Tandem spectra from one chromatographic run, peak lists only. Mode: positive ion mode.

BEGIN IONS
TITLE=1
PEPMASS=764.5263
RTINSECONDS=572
117.0958 166
175.1368 133
409.2674 140
438.2895 196
447.2951 152
467.3096 198
496.3301 156
505.3371 114
525.3522 139
563.3770 138
621.4178 112
679.4592 140
737.5005 132
764.5276 999
END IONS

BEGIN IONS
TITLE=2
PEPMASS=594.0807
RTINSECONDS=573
117.0951 999
331.2109 517
389.2539 848
405.2492 508
446.2853 510
447.2946 963
448.2968 443
463.2846 420
505.3357 651
521.3278 397
563.3797 493
579.3721 623
591.6345 393
591.8840 479
END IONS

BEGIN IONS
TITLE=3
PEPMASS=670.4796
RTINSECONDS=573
117.0959 553
133.0910 300
157.1259 286
175.1359 483
233.1775 211
389.2486 438
447.2929 510
505.3327 405
563.3712 426
581.3477 225
621.4167 376
668.1035 922
668.4377 999
668.7705 828
END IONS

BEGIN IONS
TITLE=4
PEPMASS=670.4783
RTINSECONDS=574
99.0871 172
117.0959 593
157.1245 181
175.1375 309
233.1764 188
389.2504 372
447.2927 421
505.3328 293
563.3720 360
621.4169 318
639.3915 170
668.1039 828
668.4385 999
668.7710 634
END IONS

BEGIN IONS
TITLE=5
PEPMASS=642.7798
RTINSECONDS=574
99.0864 342
115.0807 318
117.0959 999
133.0908 391
157.1262 319
175.1368 496
233.1778 421
389.2510 372
447.2951 574
505.3323 363
639.1703 391
639.4217 941
639.7542 447
640.4124 507
END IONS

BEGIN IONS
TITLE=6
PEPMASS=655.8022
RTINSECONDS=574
115.0797 394
117.0960 912
157.1263 369
175.1373 737
313.2017 387
363.2017 398
389.2522 837
447.2951 994
505.3376 671
563.3771 699
621.4194 642
653.4250 985
653.7642 999
654.0972 919
END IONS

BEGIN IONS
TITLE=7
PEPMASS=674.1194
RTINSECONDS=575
89.0661 74
117.0955 177
175.1367 157
331.2049 79
349.1847 90
389.2452 135
409.2681 70
447.2892 179
476.2994 79
505.3326 165
534.3382 70
563.3737 205
621.4186 124
674.1172 999
END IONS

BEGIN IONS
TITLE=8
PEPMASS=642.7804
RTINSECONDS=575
89.0659 378
99.0849 393
117.0954 939
133.0900 462
157.1259 601
175.1364 742
233.1792 411
389.2503 694
447.2936 999
505.3353 695
563.3795 684
621.4187 563
639.4198 597
640.4154 503
END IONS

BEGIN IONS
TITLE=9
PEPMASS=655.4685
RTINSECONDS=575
117.0957 478
157.1279 209
175.1361 330
233.1783 208
363.2005 200
389.2512 418
425.2669 203
447.2958 391
505.3346 379
563.3807 233
595.3685 218
621.4205 216
653.4251 999
653.7625 836
END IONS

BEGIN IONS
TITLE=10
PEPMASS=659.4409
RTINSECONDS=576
117.0958 145
133.0907 77
175.1374 82
313.2013 76
389.2540 158
447.2933 205
454.2852 75
483.3060 101
505.3359 109
563.3776 124
564.3813 67
621.4186 98
653.4125 66
659.4425 999
END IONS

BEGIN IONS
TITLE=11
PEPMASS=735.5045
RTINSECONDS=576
89.0663 614
99.0858 480
117.0956 919
133.0896 602
175.1381 703
233.1797 390
447.2970 391
563.3732 408
731.8129 536
732.1459 999
732.4925 906
732.7449 537
732.9948 427
733.2433 502
END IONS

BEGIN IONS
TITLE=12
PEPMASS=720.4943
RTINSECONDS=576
87.0504 533
99.0853 360
115.0785 353
117.0961 999
133.0904 788
157.1269 369
175.1370 945
177.1171 385
233.1772 341
505.3300 337
717.4777 775
717.8088 603
718.1374 429
718.4846 399
END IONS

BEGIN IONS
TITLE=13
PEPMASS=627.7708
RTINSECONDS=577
115.0805 433
117.0960 999
133.0905 447
175.1362 688
389.2530 909
447.2951 724
449.2691 352
505.3361 703
549.3612 431
563.3727 520
607.4073 343
621.4163 445
624.7481 711
625.0886 570
END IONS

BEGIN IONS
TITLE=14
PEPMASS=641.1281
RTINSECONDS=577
117.0959 696
175.1372 395
313.1999 314
389.2541 567
435.2602 365
447.2954 696
505.3379 565
563.3753 535
621.4160 384
637.9335 393
638.7535 672
639.0886 851
639.1682 353
639.4210 999
END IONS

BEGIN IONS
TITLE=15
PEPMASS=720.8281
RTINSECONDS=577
87.0500 587
99.0861 479
115.0804 525
117.0952 999
133.0910 561
157.1273 377
175.1368 867
177.1182 411
233.1770 472
505.3261 397
549.3649 323
717.4768 759
717.8043 568
718.1451 389
END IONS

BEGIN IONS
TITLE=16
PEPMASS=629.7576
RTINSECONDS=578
117.0954 70
133.0904 46
175.1380 56
389.2535 74
447.2938 83
505.3344 60
563.3750 71
621.4237 46
623.4022 40
626.6778 86
626.9276 77
627.9072 72
628.1606 48
629.7562 999
END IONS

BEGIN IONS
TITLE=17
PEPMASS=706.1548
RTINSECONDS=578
87.0496 553
89.0651 602
99.0851 513
117.0957 804
133.0904 575
157.1268 449
175.1373 750
177.1161 641
233.1791 529
477.3043 439
505.3328 443
695.4558 546
702.7986 556
703.1321 999
END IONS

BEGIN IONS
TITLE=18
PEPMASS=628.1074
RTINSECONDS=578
117.0965 770
175.1373 534
389.2545 613
447.2963 999
449.2756 369
468.3024 373
505.3366 904
507.3174 376
563.3778 576
565.3528 366
621.4259 521
623.4005 484
625.0849 449
626.4292 619
END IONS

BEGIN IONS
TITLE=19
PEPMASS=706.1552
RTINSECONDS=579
87.0496 393
89.0659 299
99.0862 412
115.0808 417
117.0965 999
133.0913 603
157.1272 439
175.1369 665
233.1777 397
389.2498 408
447.2971 356
702.7972 811
703.1345 721
703.4701 437
END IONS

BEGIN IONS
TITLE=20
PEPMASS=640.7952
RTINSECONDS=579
117.0962 202
175.1370 158
389.2549 260
447.2960 320
461.2973 138
505.3378 195
563.3787 154
609.3842 143
621.4182 204
637.4355 164
637.6852 227
637.9387 173
638.7564 959
639.0912 999
END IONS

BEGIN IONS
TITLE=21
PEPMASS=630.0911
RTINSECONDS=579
117.0963 91
175.1377 80
313.2007 75
389.2534 137
410.2613 73
447.2954 160
505.3369 120
563.3796 90
621.4183 91
623.4030 71
626.6722 90
626.9296 76
627.9125 79
630.0936 999
END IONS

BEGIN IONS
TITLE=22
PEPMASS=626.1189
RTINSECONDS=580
117.0969 924
175.1368 544
313.2014 375
389.2541 750
447.2953 999
448.2993 369
449.2758 564
505.3368 815
563.3804 622
565.3574 390
621.4208 779
623.3998 436
624.0781 632
624.4150 966
END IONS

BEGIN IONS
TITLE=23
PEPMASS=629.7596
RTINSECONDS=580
117.0971 65
175.1380 47
313.2037 48
389.2543 103
391.2329 48
447.2943 108
468.3022 57
505.3359 94
563.3782 71
621.4214 66
623.3979 49
626.6776 58
626.9261 48
629.7593 999
END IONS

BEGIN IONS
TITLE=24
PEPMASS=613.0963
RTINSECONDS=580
117.0964 669
175.1380 597
233.1805 379
331.2134 384
389.2563 866
405.2527 524
447.2966 999
463.2962 419
504.3271 383
505.3391 740
506.3401 375
563.3776 699
579.3755 400
611.3995 465
END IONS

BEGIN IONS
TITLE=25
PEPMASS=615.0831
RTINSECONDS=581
117.0959 63
175.1371 45
233.1786 36
389.2544 82
446.2885 41
447.2964 107
463.2917 31
475.3076 32
505.3350 66
521.3300 32
563.3795 61
564.3842 31
579.3770 40
615.0826 999
END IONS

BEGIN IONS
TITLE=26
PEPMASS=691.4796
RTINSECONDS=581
87.0494 522
99.0865 419
115.0806 538
117.0965 999
133.0899 484
157.1275 513
175.1369 738
233.1794 473
447.2977 480
505.3363 417
563.3766 524
688.1246 627
688.4625 752
691.4775 416
END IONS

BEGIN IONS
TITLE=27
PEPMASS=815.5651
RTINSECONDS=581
117.0961 73
175.1375 53
389.2555 82
447.2954 89
505.3381 88
563.3796 84
621.4213 71
679.4639 75
737.5038 54
812.8953 114
813.2292 149
813.5651 105
813.8979 56
815.5659 999
END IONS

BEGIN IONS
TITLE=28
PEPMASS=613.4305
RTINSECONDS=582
117.0962 752
175.1368 486
233.1790 329
389.2515 774
405.2484 451
417.2648 349
446.2903 354
447.2941 999
463.2918 510
505.3366 639
521.3335 350
563.3794 645
579.3707 374
611.3894 481
END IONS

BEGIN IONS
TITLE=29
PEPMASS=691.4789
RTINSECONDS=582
117.0963 999
133.0911 333
157.1263 334
175.1373 662
233.1794 382
389.2520 476
447.2910 474
505.3330 370
563.3710 375
621.4184 387
679.4592 323
687.7850 287
688.1229 570
688.4597 545
END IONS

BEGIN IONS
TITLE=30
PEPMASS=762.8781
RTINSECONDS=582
117.0965 949
175.1369 827
389.2544 658
409.2697 591
438.2922 999
447.2962 794
467.3122 819
496.3329 836
505.3368 676
525.3546 683
563.3776 727
621.4197 690
679.4625 870
737.5018 785
END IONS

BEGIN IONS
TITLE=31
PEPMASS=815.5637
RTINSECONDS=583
117.0960 77
186.1275 49
389.2534 72
447.2955 88
505.3351 75
563.3785 93
621.4214 79
679.4631 71
737.5038 58
812.8947 124
813.2292 164
813.5618 125
813.8976 62
815.5644 999
END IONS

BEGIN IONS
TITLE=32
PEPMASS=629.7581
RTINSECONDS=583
117.0967 69
313.1995 52
389.2531 108
439.2821 56
447.2960 113
505.3379 87
507.3183 54
563.3809 72
621.4140 67
626.4293 73
626.6752 96
626.9283 128
627.1793 80
629.7584 999
END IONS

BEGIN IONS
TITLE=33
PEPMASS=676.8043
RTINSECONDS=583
99.0855 290
115.0805 264
117.0970 581
133.0907 338
157.1274 287
175.1358 486
447.2945 381
505.3347 273
673.4525 338
673.7798 327
673.9591 710
674.2076 999
674.4559 970
674.7075 486
END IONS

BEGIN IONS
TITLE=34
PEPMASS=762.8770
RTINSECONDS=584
117.0960 999
175.1376 759
389.2539 644
409.2705 666
438.2919 801
447.2957 781
467.3118 811
496.3330 620
505.3364 728
525.3541 757
563.3793 696
621.4201 709
679.4614 735
737.5043 817
END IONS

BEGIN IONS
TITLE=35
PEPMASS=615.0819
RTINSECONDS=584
117.0957 83
175.1377 39
313.2011 43
331.2112 40
388.2494 40
389.2527 91
405.2484 58
417.2679 44
446.2868 47
447.2958 98
505.3349 88
521.3347 37
563.3785 74
615.0817 999
END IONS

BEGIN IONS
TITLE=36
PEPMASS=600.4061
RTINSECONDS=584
117.0963 45
313.2031 37
361.2221 30
389.2515 51
395.2559 37
419.2641 40
424.2780 30
447.2932 86
482.3179 37
505.3358 65
535.3486 39
563.3826 43
593.3907 35
600.4072 999
END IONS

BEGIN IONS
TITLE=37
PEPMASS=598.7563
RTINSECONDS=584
117.0963 423
157.1271 315
175.1368 370
313.2043 303
331.2136 298
361.2210 318
389.2552 686
419.2617 377
424.2762 389
447.2961 999
477.3039 359
505.3361 589
563.3787 473
593.3878 336
END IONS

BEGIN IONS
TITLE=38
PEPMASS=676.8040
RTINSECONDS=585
117.0963 632
175.1366 561
389.2535 519
447.2968 616
505.3356 530
563.3784 413
621.4227 363
653.4114 294
673.4503 434
673.7830 302
673.9583 593
674.2059 999
674.4567 985
674.7070 471
END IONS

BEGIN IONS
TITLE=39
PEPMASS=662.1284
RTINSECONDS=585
99.0864 614
117.0955 999
133.0905 578
175.1376 912
389.2544 694
419.2655 595
447.2927 962
477.3071 493
505.3346 642
563.3810 686
621.4196 706
658.7736 629
659.1105 726
659.4460 568
END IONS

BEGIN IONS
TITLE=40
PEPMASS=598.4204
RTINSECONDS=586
117.0958 536
175.1383 533
313.2014 449
361.2242 439
389.2568 965
395.2524 478
419.2648 444
424.2745 505
447.2965 999
453.2987 511
477.3055 692
505.3375 977
563.3791 782
593.3880 563
END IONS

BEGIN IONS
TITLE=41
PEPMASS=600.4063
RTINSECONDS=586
117.0964 36
313.2008 29
331.2103 37
361.2229 35
380.2514 29
389.2552 60
419.2646 32
447.2939 76
453.2976 34
477.3056 28
505.3406 61
563.3792 58
593.3907 49
600.4074 999
END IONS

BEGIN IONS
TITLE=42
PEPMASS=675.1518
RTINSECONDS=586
117.0955 575
157.1272 300
175.1376 460
363.2021 290
389.2540 423
447.2958 602
505.3361 500
563.3795 438
595.3694 281
621.4185 381
653.4125 363
672.7795 932
673.1099 999
673.4497 942
END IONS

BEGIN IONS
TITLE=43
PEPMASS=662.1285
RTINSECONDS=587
99.0858 360
117.0960 999
133.0905 361
157.1261 539
175.1374 680
233.1776 481
389.2537 632
447.2949 737
505.3368 603
563.3779 570
609.3867 383
621.4181 579
658.7747 401
659.1061 324
END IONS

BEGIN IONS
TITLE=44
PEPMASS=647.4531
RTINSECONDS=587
115.0807 462
117.0960 866
133.0909 365
175.1374 647
389.2527 614
419.2604 371
447.2960 676
505.3344 530
563.3818 450
565.3605 369
621.4194 545
644.0995 702
644.4316 999
644.7669 586
END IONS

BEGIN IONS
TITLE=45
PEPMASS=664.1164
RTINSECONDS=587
117.0959 97
133.0908 60
175.1360 86
377.2190 60
389.2536 113
403.2514 69
432.2729 74
447.2941 129
461.2938 82
490.3169 62
505.3348 105
563.3758 104
621.4199 100
664.1137 999
END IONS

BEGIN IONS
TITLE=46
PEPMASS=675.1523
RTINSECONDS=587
117.0956 291
157.1265 143
175.1367 208
389.2540 275
425.2647 135
447.2952 349
505.3352 266
563.3786 241
595.3672 137
621.4189 202
649.4439 140
672.7782 811
673.1127 999
673.4467 532
END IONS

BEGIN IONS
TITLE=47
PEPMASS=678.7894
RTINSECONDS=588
99.0862 80
117.0960 142
175.1361 109
371.2433 83
380.2489 76
389.2499 130
447.2950 150
454.2877 94
505.3368 150
563.3773 94
621.4188 90
675.4522 102
675.9546 110
678.7924 999
END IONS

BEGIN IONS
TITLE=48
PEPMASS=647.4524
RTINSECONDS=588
99.0853 458
117.0957 999
175.1369 724
233.1788 405
389.2532 633
439.2809 361
447.2964 759
449.2767 455
468.3075 371
505.3364 660
563.3781 474
565.3581 392
621.4183 398
644.0964 468
END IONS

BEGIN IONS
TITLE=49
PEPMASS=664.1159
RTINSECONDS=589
117.0961 107
175.1382 78
389.2527 130
403.2510 75
409.2704 69
432.2751 79
447.2945 126
461.2960 79
490.3177 74
505.3380 123
519.3339 81
563.3780 94
621.4225 82
664.1154 999
END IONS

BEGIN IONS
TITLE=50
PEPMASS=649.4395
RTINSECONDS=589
117.0960 87
175.1366 62
381.2408 50
389.2540 113
391.2342 76
410.2597 67
439.2801 63
447.2945 109
468.3026 57
505.3373 102
563.3785 73
621.4222 78
623.3994 51
649.4400 999
END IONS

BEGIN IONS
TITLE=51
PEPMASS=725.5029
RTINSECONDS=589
87.0491 335
99.0852 524
117.0962 882
133.0910 463
157.1280 548
175.1380 697
233.1780 430
419.2647 334
721.8082 347
721.9885 563
722.1485 623
722.2354 442
722.4855 999
722.8145 402
END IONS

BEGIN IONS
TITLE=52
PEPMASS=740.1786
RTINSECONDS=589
99.0863 370
115.0807 412
117.0960 922
133.0909 383
157.1274 366
175.1379 966
233.1804 384
447.2893 371
505.3319 352
621.4205 453
736.4882 882
736.8206 999
737.1627 564
737.5032 666
END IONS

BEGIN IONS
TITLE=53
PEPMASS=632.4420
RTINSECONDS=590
117.0965 999
157.1273 377
175.1374 809
389.2511 707
405.2482 524
447.2952 953
463.2924 388
505.3368 634
521.3299 339
563.3785 581
579.3721 345
621.4194 560
629.4213 456
629.7596 519
END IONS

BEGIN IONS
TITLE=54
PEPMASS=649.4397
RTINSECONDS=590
117.0963 84
175.1369 72
381.2390 55
389.2548 118
391.2343 53
439.2807 61
447.2949 121
449.2746 59
468.3044 61
497.3236 56
505.3365 97
563.3813 87
621.4194 92
649.4390 999
END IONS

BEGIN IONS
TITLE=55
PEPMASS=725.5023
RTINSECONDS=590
87.0495 340
99.0859 460
117.0957 999
133.0905 394
157.1265 458
175.1375 677
233.1788 439
505.3264 370
621.4178 360
721.8090 580
721.9980 350
722.1473 733
722.4841 690
722.8137 378
END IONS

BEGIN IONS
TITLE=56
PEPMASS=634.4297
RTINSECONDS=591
117.0953 45
175.1370 36
389.2540 62
405.2494 37
417.2686 30
447.2950 86
463.2895 46
505.3359 61
563.3804 61
621.4188 57
631.4120 47
631.6647 47
631.9124 39
634.4301 999
END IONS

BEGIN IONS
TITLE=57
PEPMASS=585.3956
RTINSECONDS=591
117.0956 37
313.1998 26
317.1965 25
375.2357 36
389.2526 35
433.2840 33
438.2863 23
447.2991 55
505.3317 52
549.3579 24
563.3794 48
582.3660 43
582.8730 29
585.3964 999
END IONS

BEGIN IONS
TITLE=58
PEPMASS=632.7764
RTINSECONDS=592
117.0960 770
133.0922 440
175.1367 743
233.1782 424
389.2546 999
405.2505 579
446.2860 487
447.2937 961
463.2898 526
475.3097 499
505.3376 888
521.3325 501
563.3775 754
621.4193 682
END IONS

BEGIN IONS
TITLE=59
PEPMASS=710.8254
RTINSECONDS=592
89.0646 354
117.0957 999
133.0902 475
157.1261 479
175.1371 626
233.1793 444
389.2520 444
447.2899 409
505.3305 372
563.3737 383
621.4137 399
707.4703 881
707.8064 780
708.1401 398
END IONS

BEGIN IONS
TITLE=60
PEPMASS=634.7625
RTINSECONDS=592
117.0956 88
175.1365 68
389.2538 94
405.2467 62
417.2681 74
446.2884 65
447.2944 142
463.2883 78
475.3112 73
504.3292 56
505.3373 104
563.3746 88
621.4196 94
634.7623 999
END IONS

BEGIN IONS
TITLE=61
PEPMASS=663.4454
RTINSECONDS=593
115.0802 62
117.0954 119
133.0907 62
175.1367 81
233.1791 61
389.2547 81
409.2670 58
447.2931 149
461.2891 75
467.3086 58
505.3369 106
563.3766 79
621.4190 86
663.4449 999
END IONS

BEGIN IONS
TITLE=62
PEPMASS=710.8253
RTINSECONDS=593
99.0848 401
117.0961 999
133.0905 509
157.1260 434
175.1369 721
233.1771 404
389.2486 456
505.3339 537
563.3770 435
621.4180 409
679.4555 482
707.1320 452
707.4686 678
707.8030 687
END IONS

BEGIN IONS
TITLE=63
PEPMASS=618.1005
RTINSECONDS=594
117.0957 640
175.1378 391
389.2510 914
419.2641 576
424.2749 403
447.2936 999
477.3051 430
505.3347 868
535.3468 415
563.3751 735
593.3856 512
615.4127 430
615.6661 497
615.9171 492
END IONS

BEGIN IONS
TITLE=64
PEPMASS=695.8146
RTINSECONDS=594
99.0856 439
115.0793 412
117.0956 999
133.0904 435
157.1259 506
175.1369 767
233.1766 648
505.3364 507
621.4207 419
679.4536 477
692.4609 573
692.7957 969
693.1323 739
693.4586 488
END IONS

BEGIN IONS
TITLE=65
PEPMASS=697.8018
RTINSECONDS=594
99.0853 53
115.0798 48
117.0954 76
133.0903 38
157.1259 54
175.1367 60
389.2530 52
447.2916 46
505.3354 47
563.3776 41
621.4152 52
679.4545 46
695.4568 39
697.8012 999
END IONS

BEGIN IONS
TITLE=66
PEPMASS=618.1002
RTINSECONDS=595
117.0958 781
175.1357 392
361.2203 397
389.2527 679
419.2615 559
424.2749 455
447.2936 999
453.2932 358
477.3030 500
505.3374 681
563.3737 559
593.3846 345
615.4139 428
615.6670 521
END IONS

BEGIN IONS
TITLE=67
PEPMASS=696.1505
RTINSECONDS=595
99.0851 396
117.0950 999
133.0905 360
157.1244 397
175.1377 700
233.1770 410
389.2530 351
447.2905 539
505.3365 605
563.3768 598
621.4172 493
679.4580 481
692.7921 508
693.1265 479
END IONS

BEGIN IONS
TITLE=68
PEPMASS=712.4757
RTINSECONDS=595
117.0956 98
133.0901 47
175.1352 75
389.2498 74
447.2870 107
505.3290 98
534.3403 49
563.3704 97
621.4166 86
679.4586 72
697.4312 49
710.4756 84
710.7290 79
712.4764 999
END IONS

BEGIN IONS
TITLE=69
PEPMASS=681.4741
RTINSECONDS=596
87.0493 392
99.0856 437
117.0958 999
175.1352 549
389.2538 379
447.2929 468
505.3329 398
563.3763 404
621.4193 410
678.1182 602
678.4518 798
678.7874 519
679.1935 530
679.4471 788
END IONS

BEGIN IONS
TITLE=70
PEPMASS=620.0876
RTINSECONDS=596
117.0957 60
175.1366 53
361.2209 58
389.2515 88
395.2529 53
409.2679 51
419.2617 59
447.2932 125
453.2985 57
505.3352 84
535.3453 52
563.3760 78
593.3852 67
620.0864 999
END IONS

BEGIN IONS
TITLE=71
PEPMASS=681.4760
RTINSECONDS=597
99.0855 532
115.0810 485
117.0958 999
133.0914 447
157.1279 521
175.1372 716
389.2543 611
447.2943 608
505.3379 556
563.3791 542
621.4196 534
678.1210 578
678.4564 503
679.4559 765
END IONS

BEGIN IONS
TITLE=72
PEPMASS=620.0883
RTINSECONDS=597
117.0957 65
361.2229 59
389.2543 107
395.2538 56
419.2630 68
424.2751 65
447.2955 133
453.2966 52
477.3045 67
505.3360 103
535.3499 50
563.3766 73
593.3863 63
620.0874 999
END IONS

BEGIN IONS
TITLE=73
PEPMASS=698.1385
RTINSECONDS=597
117.0961 114
175.1373 97
389.2537 114
409.2692 60
425.2666 77
447.2945 141
454.2850 75
483.3067 60
505.3365 103
541.3473 58
563.3790 99
621.4228 79
679.4602 99
698.1376 999
END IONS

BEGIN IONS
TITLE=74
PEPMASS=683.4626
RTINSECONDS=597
117.0957 81
133.0911 60
175.1370 91
377.2184 57
389.2542 91
403.2511 59
409.2702 56
447.2954 94
461.2939 76
505.3344 89
563.3765 79
621.4211 64
679.4598 74
683.4615 999
END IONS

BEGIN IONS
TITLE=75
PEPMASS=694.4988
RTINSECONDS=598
99.0862 216
117.0963 480
175.1375 373
233.1781 222
389.2547 299
447.2950 416
483.3091 212
505.3368 387
563.3791 360
621.4191 282
679.4623 342
692.1238 746
692.4601 999
692.7952 734
END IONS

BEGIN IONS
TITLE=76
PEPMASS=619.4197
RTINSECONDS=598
117.0956 50
361.2243 37
389.2537 71
395.2532 38
419.2646 42
424.2751 34
447.2951 81
477.3065 53
482.3201 28
505.3381 55
535.3470 32
563.3806 47
593.3891 45
619.4195 999
END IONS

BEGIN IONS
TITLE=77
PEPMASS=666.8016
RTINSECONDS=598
117.0958 560
175.1372 370
233.1774 277
389.2536 296
447.2938 440
505.3363 450
563.3807 286
621.4197 259
663.2000 527
663.4504 999
663.7004 593
663.7813 449
663.9517 339
664.1163 359
END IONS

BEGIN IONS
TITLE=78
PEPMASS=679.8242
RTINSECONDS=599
117.0954 491
133.0902 246
175.1374 462
313.2010 219
389.2543 336
447.2941 484
461.2938 259
490.3170 235
505.3373 384
563.3773 421
621.4193 417
677.4487 999
677.7843 941
678.1213 559
END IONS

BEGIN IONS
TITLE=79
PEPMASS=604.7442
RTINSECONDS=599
117.0964 42
313.2036 28
375.2408 41
380.2519 26
389.2537 59
431.2845 37
433.2809 35
447.2952 64
460.3038 28
491.3237 38
505.3389 46
549.3661 34
563.3785 46
604.7440 999
END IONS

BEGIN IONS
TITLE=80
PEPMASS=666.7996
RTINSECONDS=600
99.0858 398
117.0959 758
157.1270 407
175.1370 536
233.1777 357
389.2526 547
447.2943 648
505.3348 552
563.3775 485
621.4196 481
623.3969 351
663.2007 623
663.4463 999
663.7018 508
END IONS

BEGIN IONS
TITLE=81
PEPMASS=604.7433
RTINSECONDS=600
117.0959 35
313.2027 29
375.2368 38
389.2538 51
402.2648 28
431.2828 35
433.2807 32
447.2947 69
460.3068 29
491.3187 36
505.3359 50
549.3608 37
563.3763 46
604.7437 999
END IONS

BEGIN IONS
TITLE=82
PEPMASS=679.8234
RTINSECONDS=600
117.0956 375
157.1261 177
175.1365 264
389.2544 323
432.2710 185
447.2939 372
461.2924 186
505.3385 320
519.3358 178
563.3792 294
621.4188 269
677.4494 999
677.7834 975
678.1199 621
END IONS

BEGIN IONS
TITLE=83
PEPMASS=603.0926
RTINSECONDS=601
117.0960 530
175.1378 403
313.2034 427
375.2366 574
389.2525 827
402.2640 402
431.2827 484
433.2779 629
447.2951 999
489.3232 465
491.3232 607
505.3383 808
549.3598 492
563.3759 641
END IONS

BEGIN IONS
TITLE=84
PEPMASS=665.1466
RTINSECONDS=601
117.0962 481
175.1377 310
389.2528 357
409.2709 248
447.2947 463
505.3354 351
563.3782 285
621.4185 307
623.3987 261
662.7725 412
662.9490 623
663.1093 450
663.1995 899
663.4468 999
END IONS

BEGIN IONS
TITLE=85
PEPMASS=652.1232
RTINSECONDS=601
117.0958 880
157.1272 424
175.1371 555
389.2532 633
405.2495 461
438.2903 410
447.2945 999
463.2899 537
505.3364 784
563.3773 639
621.4199 754
637.4153 496
648.7699 397
649.1019 547
END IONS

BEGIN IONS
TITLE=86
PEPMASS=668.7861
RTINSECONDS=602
117.0958 99
175.1374 70
389.2518 84
391.2320 59
409.2692 70
410.2587 77
439.2804 97
447.2926 123
468.3021 61
497.3244 65
505.3365 97
563.3780 96
621.4210 92
668.7869 999
END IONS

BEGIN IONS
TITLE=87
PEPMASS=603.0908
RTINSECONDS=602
117.0958 335
375.2401 609
389.2515 999
402.2633 420
431.2781 398
433.2792 864
438.2883 318
447.2951 854
448.2996 326
460.3047 585
491.3212 563
505.3388 778
549.3625 652
563.3743 631
END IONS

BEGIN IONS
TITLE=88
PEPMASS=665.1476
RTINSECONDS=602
117.0957 291
175.1375 318
389.2520 285
439.2827 217
447.2960 344
505.3351 309
563.3774 275
621.4200 331
623.4012 205
662.7736 533
662.9484 490
663.1063 652
663.1991 644
663.4466 999
END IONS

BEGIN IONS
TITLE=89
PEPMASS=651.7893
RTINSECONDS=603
117.0959 999
175.1370 633
389.2533 864
405.2487 515
417.2660 376
446.2881 495
447.2939 822
463.2875 480
475.3080 425
505.3355 940
563.3788 664
579.3710 463
621.4178 728
637.4130 601
END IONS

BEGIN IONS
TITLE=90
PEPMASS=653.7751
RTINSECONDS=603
117.0958 55
388.2469 39
389.2520 62
405.2482 38
417.2674 41
446.2878 52
447.2931 91
463.2890 38
505.3346 62
563.3761 44
621.4185 50
651.9424 69
652.1936 90
653.7757 999
END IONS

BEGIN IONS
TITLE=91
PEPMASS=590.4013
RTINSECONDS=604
117.0957 51
175.1361 30
313.2032 26
331.2120 28
389.2547 55
438.2909 29
438.7952 35
447.2943 86
467.3152 35
505.3356 69
563.3785 62
587.5490 74
588.5538 42
590.4017 999
END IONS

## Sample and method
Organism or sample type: Mus musculus
MS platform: impact
Study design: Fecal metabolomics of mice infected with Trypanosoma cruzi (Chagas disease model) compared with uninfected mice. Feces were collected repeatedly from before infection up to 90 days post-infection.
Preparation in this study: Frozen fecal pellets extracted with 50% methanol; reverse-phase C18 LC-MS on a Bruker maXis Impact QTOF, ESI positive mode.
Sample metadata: material: feces; latitude and longitude as deposited: 32.84 N, 117.26 W; time: day 14 post-infection; extract: 50% methanol; treatment: Trypanosoma cruzi infection (CL+Luc); method: LC-MS C18 positive ESI, maXis Impact; infection phase: post; health: Chagas disease (infected)
